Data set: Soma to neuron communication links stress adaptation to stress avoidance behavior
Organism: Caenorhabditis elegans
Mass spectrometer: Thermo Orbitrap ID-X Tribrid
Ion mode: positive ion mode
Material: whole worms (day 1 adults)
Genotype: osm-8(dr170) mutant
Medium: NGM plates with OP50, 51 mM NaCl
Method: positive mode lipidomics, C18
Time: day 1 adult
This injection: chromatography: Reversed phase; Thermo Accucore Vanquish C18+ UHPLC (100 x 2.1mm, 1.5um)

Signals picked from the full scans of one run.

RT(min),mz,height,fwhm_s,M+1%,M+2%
2.30,318.1910,8.9e5,499,-,-
2.30,351.2527,2.2e5,26,-,-
2.30,605.3895,1.6e5,18,-,-
2.30,316.2481,1.3e5,59,-,-
2.30,320.2583,1.2e5,15,-,-
2.30,410.3621,9.1e4,18,-,-
2.32,440.2770,4.2e5,8,-,-
2.32,391.3204,1.9e5,23,-,-
2.32,383.1675,1.6e5,141,-,-
2.32,598.3820,1.4e5,17,-,-
2.32,441.2467,1.2e5,125,-,-
2.32,299.2580,1.1e5,11,-,-
2.32,428.3004,9.5e4,59,-,-
2.35,320.2067,3.1e5,439,-,-
2.35,498.3998,2.6e5,21,-,-
2.35,424.3420,1.6e5,8,-,-
2.35,510.2907,1.4e5,145,-,-
2.35,520.8166,1.3e5,15,63,-
2.35,636.3860,1.2e5,17,-,-
2.35,420.2226,1.2e5,73,-,-
2.35,1040.6261,1.1e5,12,-,-
2.35,396.3470,9.4e4,71,-,-
2.37,502.2922,6.9e5,8,29,-
2.37,642.3766,3.5e5,23,-,-
2.37,454.3736,3.1e5,21,-,-
2.37,300.3260,3.0e5,12,-,-
2.37,706.4073,1.7e5,21,46,-
2.37,319.1945,1.7e5,87,-,-
2.37,342.3001,1.3e5,32,-,-
2.37,436.2903,1.1e5,68,-,-
2.37,454.3886,9.3e4,17,-,-
2.40,351.2893,2.4e5,64,-,-
2.40,478.2644,1.5e5,67,-,-
2.40,342.2274,1.1e5,79,-,-
2.40,689.9631,1.0e5,24,-,-
2.40,388.3419,9.1e4,24,-,-
2.42,410.3474,3.1e5,21,-,-
2.42,682.4075,2.6e5,23,50,-
2.42,357.1519,1.2e5,58,-,-
2.42,472.3266,8.8e4,59,-,-
